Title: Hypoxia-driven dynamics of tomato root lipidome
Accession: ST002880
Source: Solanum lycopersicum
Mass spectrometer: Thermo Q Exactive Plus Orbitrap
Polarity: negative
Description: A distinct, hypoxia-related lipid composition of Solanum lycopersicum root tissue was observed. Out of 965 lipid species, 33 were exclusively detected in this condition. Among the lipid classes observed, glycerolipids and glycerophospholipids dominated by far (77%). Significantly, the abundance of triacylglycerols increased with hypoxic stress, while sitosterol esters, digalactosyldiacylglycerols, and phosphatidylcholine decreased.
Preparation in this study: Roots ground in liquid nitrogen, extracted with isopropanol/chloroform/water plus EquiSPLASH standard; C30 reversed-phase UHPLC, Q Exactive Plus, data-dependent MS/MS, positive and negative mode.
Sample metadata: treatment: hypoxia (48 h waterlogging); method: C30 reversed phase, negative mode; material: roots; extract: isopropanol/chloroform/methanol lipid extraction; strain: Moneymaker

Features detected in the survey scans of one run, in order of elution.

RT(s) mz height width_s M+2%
444 187.097 9.6e5 6 -
449 100.932 5.8e6 6 -
452 112.984 2.2e7 90 -
457 100.932 5.9e6 24 -
457 369.174 2.1e6 16 2
457 414.172 1.4e6 18 -
459 117.918 7.6e5 33 -
471 561.380 1.1e6 11 7
487 144.922 1.6e7 226 -
487 100.932 5.8e6 6 -
487 142.928 8.7e5 212 -
489 113.925 1.2e6 38 -
492 133.922 9.4e5 32 -
495 100.932 5.7e6 13 -
495 113.925 1.2e6 18 -
497 133.922 9.0e5 38 -
497 655.443 7.6e5 10 8
497 117.918 7.2e5 46 -
505 522.357 7.4e5 11 5
506 100.932 5.3e6 6 -
514 100.932 5.4e6 18 -
521 669.459 1.6e6 16 8
532 428.187 9.7e5 13 -
534 112.984 2.2e7 94 -
534 100.932 6.0e6 54 -
534 113.925 1.2e6 67 -
534 117.918 6.6e5 10 -
537 383.190 1.1e6 13 4
550 624.425 8.8e5 19 10
555 133.922 7.7e5 12 -
562 794.498 6.9e5 14 15
565 536.372 6.3e6 14 6
565 736.493 1.7e6 10 12
570 409.311 5.4e6 13 5
578 112.984 2.2e7 38 -
578 133.922 9.0e5 27 -
596 114.933 6.5e5 66 -
598 100.932 5.9e6 20 -
598 791.496 1.1e6 9 15
598 117.918 6.8e5 38 -
600 117.935 1.6e6 127 -
614 822.530 7.0e6 15 14
618 855.503 1.8e6 16 15
619 981.580 3.6e6 16 20
621 100.932 4.2e6 12 -
624 738.509 3.3e6 16 13
627 550.388 1.4e6 17 5
637 734.477 5.9e6 11 11
637 100.932 4.7e6 16 -
637 355.322 4.6e6 13 3
643 118.923 7.7e5 43 -
645 258.901 1.9e6 50 -
645 200.858 1.0e6 50 -
645 133.922 8.6e5 27 -
646 764.488 6.8e5 13 13
648 212.910 1.5e6 51 -
654 114.933 6.7e5 34 -
656 100.932 5.1e6 30 -
656 149.936 9.3e5 160 -
656 133.922 8.8e5 21 -
656 798.530 8.5e5 16 17
656 469.369 8.2e5 14 6
658 116.920 2.6e6 45 -
664 112.984 2.3e7 45 -
667 815.499 7.2e5 16 17
670 652.457 8.2e5 14 9
681 786.530 1.0e6 16 12
681 824.545 2.0e7 15 14
684 831.503 7.8e6 8 13
684 857.519 1.7e6 10 13
687 819.528 4.6e6 8 14
688 983.595 1.3e6 8 20
693 564.404 3.4e6 10 6
693 693.451 2.9e6 23 11
693 808.514 1.1e6 10 15
694 212.910 6.9e5 25 -
698 786.530 1.0e6 13 10
704 369.338 9.0e5 13 4
709 698.477 7.4e5 16 10
711 736.493 2.1e7 16 11
714 743.488 3.1e6 14 13
714 339.233 9.8e5 63 -
715 766.503 8.9e5 11 13
722 159.975 3.0e6 36 1
722 156.980 1.4e6 34 6
722 160.973 7.7e5 57 -
725 845.519 2.8e6 15 14
726 758.543 2.7e7 17 12
726 872.520 4.5e6 17 19
726 712.535 1.6e6 17 12
728 826.530 1.1e6 17 13
730 158.974 2.6e7 36 -
730 133.922 7.5e5 12 -
732 100.932 5.2e6 36 -
732 113.925 1.0e6 36 -
733 144.922 1.2e7 36 1
733 116.920 2.3e6 36 -
733 117.935 1.5e6 34 -
733 145.923 1.4e6 37 -
733 117.927 1.3e6 39 -
733 686.477 1.0e6 18 10
737 112.984 2.2e7 21 1
737 116.927 1.1e7 37 -
737 118.923 7.2e5 16 -
737 189.920 7.0e5 33 -
738 115.919 2.0e7 59 -
738 258.901 1.7e6 13 -
738 212.910 1.2e6 15 -
738 200.858 7.5e5 14 -
745 817.515 1.1e6 13 13
749 788.545 1.5e6 17 -
754 757.503 9.2e5 15 -
756 789.549 7.5e5 15 -
757 826.561 2.2e7 16 14
757 833.519 1.0e7 18 14
760 800.545 7.2e6 16 13
762 821.543 2.3e6 8 16
764 810.530 1.5e6 17 15
764 742.548 1.4e6 8 12
764 985.611 1.2e6 9 17
766 959.595 1.1e6 9 17
767 695.466 2.3e6 29 11
769 669.451 9.9e5 24 11
771 758.498 8.5e5 10 10
772 772.559 4.0e6 14 13
775 112.984 1.3e7 16 -
775 339.233 8.4e5 69 -
776 383.353 6.6e6 14 4
778 116.920 9.3e5 9 -
779 134.893 7.4e5 9 -
789 700.493 1.3e6 15 11
791 738.508 3.0e7 15 12
791 745.503 7.1e6 10 11
792 712.493 1.1e7 13 11
792 742.502 8.1e5 9 10
794 598.506 7.5e5 13 8
796 782.638 1.0e6 12 12
797 753.542 9.2e5 11 11
797 405.338 7.5e5 12 4
800 840.577 1.5e6 12 15
802 847.534 6.0e6 12 14
805 814.561 5.0e6 13 14
808 700.493 2.0e6 11 10
808 859.535 7.3e5 13 14
811 100.932 3.0e6 15 -
816 112.984 2.1e7 25 -
816 740.547 3.5e6 11 10
816 113.925 7.6e5 37 -
818 100.932 3.5e6 8 -
823 112.984 2.3e7 11 1
823 158.974 1.9e7 37 3
823 115.919 1.6e7 37 7
823 116.927 9.6e6 35 -
823 144.922 8.8e6 35 1
823 132.922 5.4e6 38 3
823 116.920 1.9e6 37 21
823 117.935 1.1e6 38 -
823 258.901 1.0e6 19 -
823 156.980 9.7e5 26 5
823 212.910 8.8e5 21 -
824 159.975 2.1e6 37 1
824 145.923 9.8e5 35 -
826 759.519 2.1e6 18 -
827 752.524 7.4e5 13 12
835 760.522 8.6e5 18 -
839 726.509 1.8e6 16 12
840 802.561 2.5e7 14 13
843 112.984 1.0e7 9 -
845 823.558 2.4e6 11 14
845 786.530 1.6e6 12 14
845 688.493 1.3e6 11 7
846 961.611 2.1e6 10 18
851 790.561 6.6e5 13 12
852 828.576 9.3e6 14 15
852 835.535 1.2e6 11 12
855 575.539 1.5e7 13 8
855 643.526 1.9e6 13 8
855 574.533 9.7e5 13 -
856 689.517 1.3e6 14 15
859 671.466 2.2e6 28 -
862 115.919 8.9e6 28 -
862 100.932 2.4e6 28 -
862 116.920 1.0e6 26 -
862 117.935 7.1e5 37 -
864 797.605 1.2e6 14 14
870 721.503 1.3e6 16 9
876 714.508 3.7e7 14 11
877 116.920 6.4e5 8 -
880 747.519 1.0e6 12 12
885 740.524 3.8e6 12 12
886 816.576 8.2e6 12 13
888 861.550 9.5e5 11 15
892 828.577 1.7e6 12 16
897 849.550 7.5e5 10 14
899 842.592 2.0e6 12 15
902 709.552 2.8e6 11 8
903 786.530 8.9e5 14 11
906 100.932 3.3e6 9 -
908 685.482 7.3e5 25 13
910 116.920 1.5e6 42 27
911 112.984 2.4e7 42 -
911 158.974 1.7e7 40 3
911 116.927 8.5e6 41 -
911 100.932 3.3e6 11 -
911 145.923 9.6e5 17 -
911 258.901 7.4e5 16 -
913 735.519 1.3e6 13 10
913 117.935 1.1e6 41 -
913 156.980 9.0e5 39 -
921 728.524 1.3e7 13 11
927 100.932 2.5e6 8 -
927 740.524 2.3e6 11 11
929 212.910 8.3e5 37 -
929 145.923 7.2e5 21 -
932 411.385 1.6e6 11 4
932 754.540 8.0e5 11 13
938 804.577 8.2e6 13 14
945 116.920 8.2e5 17 -
951 433.369 9.0e6 14 5
952 830.592 6.5e6 13 14
962 112.984 2.6e7 23 1
964 115.919 1.6e7 16 7
964 144.922 9.9e6 14 1
964 116.927 9.8e6 16 -
964 132.922 5.6e6 16 3
964 116.920 1.9e6 14 15
964 117.935 1.3e6 16 -
964 212.910 1.2e6 13 -
964 145.923 1.1e6 16 -
964 258.901 1.1e6 10 -
964 156.980 9.4e5 16 14
964 113.925 7.7e5 16 -
964 118.923 6.6e5 13 -
965 100.932 4.2e6 10 -
973 716.524 3.8e6 14 11
976 830.592 6.4e6 12 15
980 584.526 1.3e6 10 8
985 818.593 3.3e6 10 15
988 742.540 1.6e6 14 14
994 149.936 8.9e5 266 -
997 258.901 1.6e6 18 -
997 200.858 8.1e5 18 -
999 844.608 7.2e5 11 19
1002 116.920 1.8e6 19 -
1004 145.923 1.1e6 27 -
1013 742.540 7.6e6 13 12
1015 116.920 1.7e6 11 -
1021 730.540 2.0e6 11 10
1023 100.932 4.0e6 40 -
1034 113.925 7.7e5 51 -
1036 100.932 4.3e6 6 -
1037 112.984 2.8e7 72 -
1037 133.922 7.3e5 58 -
1039 116.920 2.0e6 23 -
1042 100.932 4.7e6 6 -
1042 814.561 1.8e6 13 13
1049 133.922 7.6e5 14 -
1053 258.901 1.8e6 40 -
1053 200.858 1.0e6 42 -
1053 142.928 6.9e5 39 -
1058 212.910 1.9e6 61 -
1060 115.919 2.0e7 89 -
1060 132.922 6.9e6 90 -
1060 100.932 4.9e6 19 -
1060 116.920 2.3e6 35 -
1061 113.925 1.0e6 40 -
1068 768.555 1.5e6 10 13
1078 832.608 3.0e6 11 13
1090 937.534 2.7e6 8 37
1090 258.901 2.0e6 31 -
1090 134.893 1.4e6 18 -
1090 200.858 1.1e6 14 -
1097 860.647 1.3e6 19 19
1098 840.577 9.0e5 16 -
1103 100.932 4.6e6 31 -
1114 112.984 2.8e7 79 -
1114 744.556 1.0e6 10 12
1119 858.624 1.5e6 13 15
1124 149.936 8.9e5 169 -
1132 118.923 8.9e5 135 -
1132 142.928 7.2e5 21 -
1134 100.932 5.1e6 26 -
1134 651.536 3.3e6 10 11
1134 117.927 1.6e6 175 -
1134 133.922 8.4e5 92 -
1139 258.901 1.8e6 32 -
1139 200.858 9.1e5 32 -
1140 134.893 9.0e5 32 -
1143 100.932 4.7e6 21 -
1147 842.637 9.5e5 11 15
1155 770.571 4.6e6 11 13
1160 133.922 7.0e5 11 -
1161 113.988 6.8e5 27 -
1166 116.927 1.3e7 177 -
1166 144.922 1.2e7 175 -
1166 100.932 4.8e6 14 -
1166 117.935 1.7e6 267 -
1166 145.923 1.6e6 175 -
1166 133.922 7.2e5 35 -
1166 189.920 6.5e5 304 -
1174 766.582 1.7e6 11 12
1176 698.595 2.2e6 11 10
1176 812.572 1.5e6 11 23
1180 100.932 4.3e6 18 -
1180 842.592 2.6e6 16 14
1195 100.932 4.1e6 22 -
1208 113.988 6.7e5 61 -
1209 796.587 2.3e6 11 13
1216 258.901 1.7e6 45 -
1224 784.587 1.7e6 10 14
1227 133.922 7.5e5 40 -
1229 114.933 6.7e5 68 -
1230 682.600 3.8e6 10 12
1230 750.587 1.7e6 10 11
1230 796.577 1.6e6 10 17
1230 543.479 7.9e5 11 8
1232 100.932 5.0e6 19 -
1232 101.932 6.5e5 175 -
1233 888.679 1.6e6 18 17
1233 134.893 7.9e5 66 -
1237 100.932 4.8e6 8 -
1237 156.980 1.2e6 174 -
1237 113.925 9.3e5 52 -
1238 158.974 2.3e7 175 3
1238 159.975 2.6e6 175 -
1246 100.932 4.2e6 14 -
1250 856.608 9.8e5 14 18
1258 886.655 2.1e6 11 16
1269 100.932 4.7e6 6 -
1269 114.933 6.4e5 16 -
1270 258.901 8.2e5 27 -
1270 133.922 7.6e5 10 -
1272 142.928 6.4e5 32 -
1274 100.932 4.3e6 8 -
1278 810.601 1.1e6 10 16
1283 100.932 4.4e6 11 -
1283 133.922 6.4e5 10 -
1287 870.668 1.3e6 11 17
1288 557.494 4.2e6 11 9
1291 684.615 7.4e5 10 13
1293 798.602 7.1e6 11 14
1301 696.615 1.1e6 8 12
1301 764.603 7.1e5 8 11
1303 118.923 7.7e5 27 -
1304 258.901 7.9e5 16 -
1309 112.984 3.0e7 191 -
1315 100.932 3.7e6 14 -
1315 870.623 1.3e6 14 15
1317 726.626 5.5e6 8 12
1317 794.613 2.6e6 11 12
1317 840.603 2.1e6 11 20
1325 900.670 8.5e5 9 16
1328 881.652 7.6e5 11 19
1336 100.932 3.4e6 6 -
1340 116.920 1.7e6 20 -
1346 824.618 2.2e6 10 14
1346 571.510 1.4e6 13 9
1348 112.984 2.9e7 53 -
1361 812.618 4.1e6 11 14
1361 740.642 6.6e5 10 13
1364 116.920 1.3e6 13 -
1367 116.920 1.7e6 23 -
1370 710.631 6.5e6 8 12
1370 778.618 2.1e6 8 13
1370 824.608 1.5e6 10 23
1380 258.901 1.2e6 10 -
1380 134.893 8.9e5 11 -
1380 200.858 6.6e5 10 -
1382 212.910 1.6e6 26 -
1390 914.686 1.9e6 10 19
1399 116.920 1.3e6 15 -
1406 112.984 3.0e7 45 -
1406 100.932 3.9e6 19 -
1406 369.219 1.8e6 463 7
1406 159.975 1.8e6 21 -
1406 339.233 1.7e6 152 3
1406 116.920 1.7e6 8 -
1416 857.652 3.2e6 10 19
1421 831.636 1.2e6 9 18
1424 826.634 8.7e6 7 15
1428 712.647 1.1e6 9 12
1434 159.975 1.5e6 24 -
1436 369.219 2.0e6 28 -
1436 339.233 2.0e6 28 4
1436 116.920 1.5e6 14 -
1436 724.647 1.3e6 8 15
1436 149.936 1.1e6 404 -
1441 158.975 1.4e7 24 -
1441 115.919 1.2e7 24 -
1441 116.927 8.6e6 24 -
1441 144.922 7.7e6 23 1
1441 132.922 4.3e6 24 -
1441 100.932 3.2e6 24 -
1441 117.935 1.1e6 24 -
1441 117.927 9.9e5 23 8
1441 145.923 8.7e5 23 -
1441 156.980 7.0e5 24 15
1442 112.984 3.3e7 27 -
1442 116.920 1.4e6 13 -
1442 212.910 1.3e6 19 -
